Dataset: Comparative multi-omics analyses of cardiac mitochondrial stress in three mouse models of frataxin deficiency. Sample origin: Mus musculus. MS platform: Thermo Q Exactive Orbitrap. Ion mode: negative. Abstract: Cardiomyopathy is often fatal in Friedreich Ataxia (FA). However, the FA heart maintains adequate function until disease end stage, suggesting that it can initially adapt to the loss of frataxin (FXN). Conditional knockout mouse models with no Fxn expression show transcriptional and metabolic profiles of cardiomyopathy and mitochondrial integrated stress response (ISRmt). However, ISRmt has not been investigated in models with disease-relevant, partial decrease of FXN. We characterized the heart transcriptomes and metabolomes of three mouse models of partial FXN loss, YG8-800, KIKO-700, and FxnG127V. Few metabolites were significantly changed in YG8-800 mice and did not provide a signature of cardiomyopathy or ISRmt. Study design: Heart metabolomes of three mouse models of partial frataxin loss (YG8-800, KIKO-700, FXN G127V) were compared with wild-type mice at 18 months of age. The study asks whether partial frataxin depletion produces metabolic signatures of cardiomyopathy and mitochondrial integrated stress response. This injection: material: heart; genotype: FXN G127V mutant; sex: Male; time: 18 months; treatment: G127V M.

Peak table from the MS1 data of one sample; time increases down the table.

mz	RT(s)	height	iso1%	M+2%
302.055	696	7.9e4	-	-
141.019	696	5.0e4	-	-
100.040	696	3.9e4	-	-
129.032	696	3.1e4	-	-
164.994	696	2.7e4	-	-
704.109	696	2.7e4	-	-
138.028	696	2.3e4	-	-
120.035	696	2.1e4	-	-
239.140	696	2.0e4	-	-
128.031	697	8.7e4	-	-
128.040	697	6.6e4	-	-
788.088	697	5.0e4	-	-
656.134	697	2.4e4	-	-
250.031	697	1.8e4	-	-
160.061	698	8.7e4	-	-
323.047	698	7.6e4	-	-
251.052	698	5.2e4	-	-
294.083	698	4.5e4	-	-
122.033	698	4.5e4	-	-
279.083	698	3.0e4	-	-
114.030	698	2.3e4	-	-
128.042	698	2.1e4	-	-
157.025	698	1.9e4	-	-
181.050	698	1.3e4	-	-
218.067	701	9.9e4	-	-
620.137	701	9.7e4	-	-
487.100	701	8.6e4	-	-
450.068	701	4.4e4	-	-
178.050	701	4.2e4	-	-
456.085	701	3.6e4	-	-
213.017	701	2.1e4	-	-
112.048	701	2.0e4	-	-
152.071	701	1.8e4	-	-
267.072	702	8.4e4	-	-
402.125	702	6.3e4	-	-
642.119	702	5.1e4	-	-
230.007	702	3.3e4	-	-
269.088	702	2.8e4	-	-
461.096	702	2.0e4	-	-
259.057	702	1.8e4	-	-
265.067	703	7.1e4	-	-
143.976	703	6.7e4	-	-
479.093	703	4.6e4	-	-
124.051	703	3.4e4	-	-
99.045	703	3.4e4	-	-
234.098	703	2.5e4	-	-
144.045	703	2.0e4	-	-
109.008	703	2.0e4	-	-
127.076	703	2.0e4	-	-
153.067	703	1.7e4	-	-
135.056	703	1.6e4	-	-
165.055	703	1.4e4	-	-
110.985	705	7.3e4	-	-
131.823	705	2.7e4	-	-
182.009	705	2.2e4	-	-
420.075	705	2.1e4	-	-
343.118	705	2.0e4	-	-
145.040	705	1.8e4	-	-
289.054	705	1.8e4	-	-
92.034	705	1.5e4	-	-
231.955	706	1.0e5	-	-
110.008	706	9.9e4	-	-
132.239	706	2.1e4	-	-
284.267	706	1.7e4	-	-
96.020	706	1.4e4	-	-
231.062	707	1.0e5	-	-
436.052	707	7.9e4	-	-
127.999	707	6.9e4	-	-
289.026	707	6.9e4	-	-
501.075	707	5.9e4	-	-
458.033	707	5.5e4	-	-
279.027	707	3.5e4	-	-
274.104	707	3.4e4	-	-
149.988	707	3.3e4	-	-
109.008	707	2.0e4	-	-
661.127	707	2.0e4	-	-
137.967	707	1.8e4	-	-
144.981	707	1.6e4	-	-
132.071	708	9.1e4	-	-
115.921	708	6.1e4	-	-
251.989	708	5.8e4	-	-
303.023	708	4.8e4	-	-
464.051	708	4.4e4	-	-
303.014	708	2.8e4	-	-
444.045	708	2.8e4	-	-
480.014	708	2.5e4	-	-
442.056	708	2.4e4	-	-
483.078	708	2.2e4	-	-
186.041	708	1.4e4	-	-
261.073	710	4.0e4	-	-
636.198	710	2.9e4	-	-
407.008	710	1.9e4	-	-
214.021	711	5.8e4	-	-
331.013	711	4.8e4	-	-
150.001	711	4.0e4	-	-
324.996	711	3.8e4	-	-
309.019	711	3.4e4	-	-
563.182	711	2.3e4	-	-
177.048	711	2.0e4	-	-
402.068	711	1.8e4	-	-
305.995	711	1.7e4	-	-
143.021	711	1.6e4	-	-
138.039	711	1.6e4	-	-
202.987	711	1.6e4	-	-
236.015	712	1.1e5	-	-
229.998	712	8.3e4	-	-
247.049	712	7.8e4	-	-
203.023	712	5.2e4	-	-
217.007	712	5.2e4	-	-
189.989	712	4.5e4	-	-
162.041	712	2.7e4	-	-
89.028	712	1.5e4	-	-
191.986	712	1.4e4	-	-
99.006	714	8.5e4	-	-
270.102	714	5.5e4	-	-
242.052	714	4.5e4	-	-
230.022	714	3.2e4	-	-
312.001	714	3.1e4	-	-
223.020	714	3.0e4	-	-
136.891	714	3.0e4	-	-
211.971	714	2.4e4	-	-
278.981	714	2.3e4	-	-
326.026	715	1.0e5	-	-
217.030	715	8.0e4	-	-
116.928	715	7.8e4	-	-
308.098	715	5.0e4	-	-
128.031	715	4.4e4	-	-
182.046	715	4.2e4	-	-
116.972	715	3.1e4	-	-
348.008	715	2.8e4	-	-
299.006	715	2.7e4	-	-
283.029	715	2.7e4	-	-
428.058	715	2.2e4	-	-
137.003	715	1.9e4	-	-
116.043	715	1.9e4	-	-
168.067	715	1.9e4	-	-
128.074	715	1.8e4	-	-
168.005	715	1.8e4	-	-
126.905	715	1.6e4	-	-
185.057	715	1.6e4	-	-
148.043	715	1.5e4	-	-
204.051	716	1.1e5	-	-
324.087	716	7.8e4	-	-
382.100	716	6.8e4	-	-
225.061	716	6.5e4	-	-
300.049	716	5.2e4	-	-
335.012	716	3.9e4	-	-
177.034	716	2.6e4	-	-
540.052	716	2.1e4	-	-
132.982	716	1.8e4	-	-
119.031	716	1.4e4	-	-
478.090	717	6.2e4	-	-
260.088	717	4.4e4	-	-
357.104	717	4.3e4	-	-
212.962	717	4.2e4	-	-
228.965	717	4.0e4	-	-
318.059	717	2.8e4	-	-
148.015	717	2.2e4	-	-
171.066	719	6.2e4	-	-
351.069	719	4.3e4	-	-
554.113	719	3.6e4	-	-
157.014	719	3.3e4	-	-
266.089	719	2.7e4	-	-
372.069	719	2.6e4	-	-
348.909	719	2.4e4	-	-
386.984	719	2.3e4	-	-
208.061	719	2.2e4	-	-
614.124	719	2.1e4	-	-
169.098	719	1.9e4	-	-
128.018	719	1.6e4	-	-
195.041	719	1.5e4	-	-
185.045	719	1.5e4	-	-
217.119	719	1.5e4	-	-
558.997	720	4.2e4	-	-
261.001	720	3.5e4	-	-
486.043	720	3.3e4	-	-
296.022	720	3.0e4	-	-
281.045	720	2.8e4	-	-
170.992	720	2.3e4	-	-
154.993	720	1.6e4	-	-
518.069	721	9.6e4	-	-
334.007	721	7.9e4	-	-
258.038	721	7.1e4	-	-
506.021	721	5.9e4	-	-
343.037	721	5.6e4	-	-
150.001	721	4.3e4	-	-
268.937	721	3.1e4	-	-
88.012	721	2.5e4	-	-
472.062	721	2.4e4	-	-
171.030	721	2.3e4	-	-
850.046	721	2.3e4	-	-
267.990	721	1.9e4	-	-
700.015	721	1.7e4	-	-
139.023	721	1.7e4	-	-
317.027	721	1.5e4	-	-
709.029	723	7.5e4	-	-
114.936	723	6.9e4	-	-
538.978	723	6.1e4	-	-
271.931	723	5.4e4	-	-
390.044	723	5.0e4	-	-
384.976	723	5.0e4	-	-
468.032	723	4.5e4	-	-
116.983	723	3.5e4	-	-
382.047	723	3.1e4	-	-
678.034	723	2.6e4	-	-
432.102	723	2.4e4	-	-
119.030	723	2.3e4	-	-
379.028	723	2.1e4	-	-
112.987	723	2.0e4	-	-
169.025	723	1.7e4	-	-
197.045	723	1.5e4	-	-
71.014	724	8.3e4	-	-
366.965	724	6.2e4	-	-
85.757	724	2.5e4	-	-
149.989	724	2.4e4	-	-
425.010	724	2.3e4	-	-
595.021	724	2.0e4	-	-
143.054	724	1.9e4	-	-
131.054	724	1.9e4	-	-
268.974	724	1.8e4	-	-
192.989	724	1.7e4	-	-
730.078	724	1.7e4	-	-
148.023	724	1.7e4	-	-
181.091	724	1.3e4	-	-
415.041	725	6.4e4	-	-
328.995	725	4.7e4	-	-
731.011	725	3.4e4	-	-
656.052	725	3.2e4	-	-
403.988	725	2.6e4	-	-
326.988	725	2.6e4	-	-
440.987	725	2.5e4	-	-
97.029	725	2.3e4	-	-
573.039	725	2.1e4	-	-
153.056	725	2.0e4	-	-
162.077	725	1.9e4	-	-
423.007	725	1.5e4	-	-
171.012	726	1.1e5	-	-
268.983	726	7.5e4	-	-
127.999	726	4.9e4	-	-
171.020	726	4.9e4	-	-
222.015	726	4.7e4	-	-
281.031	726	2.9e4	-	-
310.994	726	2.7e4	-	-
154.975	726	2.2e4	-	-
354.026	726	2.0e4	-	-
175.051	726	2.0e4	-	-
129.970	726	1.9e4	-	-
211.001	726	1.9e4	-	-
448.113	728	1.1e5	18	-
182.013	728	5.9e4	-	-
170.946	728	3.2e4	-	-
234.002	728	2.9e4	-	-
150.042	728	2.5e4	-	-
371.019	728	2.0e4	-	-
128.046	728	1.3e4	-	-
150.991	729	5.4e4	-	-
159.102	729	2.4e4	-	-
204.030	729	2.1e4	-	-
157.025	729	2.0e4	-	-
620.126	729	2.0e4	-	-
193.062	729	1.5e4	-	-
125.900	730	2.0e4	-	-
140.072	730	1.8e4	-	-
163.999	730	1.2e4	-	-
141.019	731	4.3e4	-	-
554.055	731	4.1e4	-	-
175.038	731	2.5e4	-	-
163.061	731	2.0e4	-	-
337.055	731	1.9e4	-	-
404.024	733	4.7e4	-	-
250.973	733	4.4e4	-	-
171.041	733	3.5e4	-	-
475.046	733	2.5e4	-	-
145.041	733	1.6e4	-	-
150.001	734	3.6e4	-	-
94.981	734	3.5e4	-	-
114.002	734	1.9e4	-	-
384.078	734	1.7e4	-	-
105.038	734	1.5e4	-	-
598.036	735	4.9e4	-	-
366.067	735	4.4e4	-	-
325.014	735	4.0e4	-	-
620.017	735	2.7e4	-	-
534.064	735	2.6e4	-	-
313.044	735	2.5e4	-	-
514.068	735	2.1e4	-	-
177.034	735	2.1e4	-	-
373.029	735	1.6e4	-	-
161.010	735	1.4e4	-	-
421.064	737	6.4e4	-	-
120.981	737	4.2e4	-	-
128.040	737	3.4e4	-	-
211.025	737	2.1e4	-	-
129.032	737	1.7e4	-	-
171.066	738	5.0e4	-	-
443.046	738	2.6e4	-	-
136.892	738	2.1e4	-	-
112.047	738	1.6e4	-	-
206.046	738	1.5e4	-	-
196.025	738	1.5e4	-	-
191.046	738	1.3e4	-	-
515.055	739	6.6e4	-	-
127.999	739	6.1e4	-	-
533.066	739	3.0e4	-	-
191.010	739	2.8e4	-	-
750.056	739	2.6e4	-	-
325.031	739	2.6e4	-	-
151.514	739	2.6e4	-	-
112.012	739	2.2e4	-	-
125.044	739	1.7e4	-	-
130.060	739	1.4e4	-	-
138.067	739	1.2e4	-	-
85.029	740	1.1e5	-	-
659.040	740	4.7e4	-	-
387.117	740	4.6e4	-	-
150.001	740	3.7e4	-	-
523.989	740	2.4e4	-	-
152.010	740	2.1e4	-	-
314.014	740	1.5e4	-	-
250.145	740	1.4e4	-	-
613.139	742	1.1e5	26	-
165.040	742	9.8e4	-	-
853.050	742	7.8e4	28	-
508.011	742	7.2e4	35	-
361.018	742	5.3e4	-	-
83.014	742	3.5e4	-	-
409.043	742	2.9e4	-	-
875.032	742	2.8e4	-	-
227.202	742	2.6e4	-	-
203.067	742	2.6e4	-	-
177.048	742	2.5e4	-	-
119.039	742	2.0e4	-	-
411.047	742	1.8e4	-	-
682.103	742	1.8e4	-	-
137.044	742	1.2e4	-	-
316.034	743	1.0e5	-	-
435.054	743	7.1e4	-	-
453.065	743	4.1e4	-	-
261.016	743	3.4e4	-	-
670.056	743	2.6e4	-	-
128.018	743	1.7e4	-	-
144.045	743	1.7e4	-	-
110.044	743	1.4e4	-	-
168.991	744	3.9e4	-	-
379.028	744	3.0e4	-	-
666.064	744	2.7e4	-	-
118.005	744	1.7e4	-	-
119.031	744	1.6e4	-	-
186.041	746	3.6e4	-	-
130.998	746	2.3e4	-	-
172.098	746	2.2e4	-	-
131.023	746	1.8e4	-	-
510.011	746	1.4e4	-	-
628.055	747	5.7e4	-	-
127.999	747	5.5e4	-	-
194.906	747	3.2e4	-	-
467.034	747	2.8e4	-	-
156.001	747	2.0e4	-	-
530.007	747	1.9e4	-	-
205.025	747	1.4e4	-	-
369.021	748	4.6e4	-	-
131.071	748	4.3e4	-	-
121.004	748	1.8e4	-	-
158.127	748	1.8e4	-	-
299.006	748	1.6e4	-	-
109.008	748	1.5e4	-	-
180.041	748	1.4e4	-	-
290.034	749	5.7e4	-	-
208.054	749	1.5e4	-	-
114.002	749	1.3e4	-	-
545.981	751	4.9e4	-	-
774.067	751	3.5e4	-	-
421.039	751	3.5e4	-	-
102.028	751	3.4e4	-	-
427.053	751	3.0e4	-	-
120.035	751	2.1e4	-	-
519.053	751	1.7e4	-	-
187.072	751	1.5e4	-	-
695.086	751	1.5e4	-	-
341.004	752	9.4e4	-	-
189.051	752	5.7e4	-	-
96.964	752	5.0e4	-	-
252.018	752	3.9e4	-	-
242.047	752	2.9e4	-	-
165.055	752	2.1e4	-	-
152.071	752	2.1e4	-	-
322.000	753	1.0e5	-	-
298.069	753	7.5e4	-	-
342.989	753	6.9e4	-	-
485.101	753	6.7e4	-	-
366.960	753	6.6e4	-	-
138.980	753	5.6e4	-	-
643.957	753	4.5e4	-	-
236.957	753	4.4e4	-	-
399.046	753	3.8e4	-	-
334.955	753	3.1e4	-	-
564.975	753	3.0e4	-	-
610.165	753	2.6e4	-	-
199.022	753	2.5e4	-	-
640.969	753	2.2e4	-	-
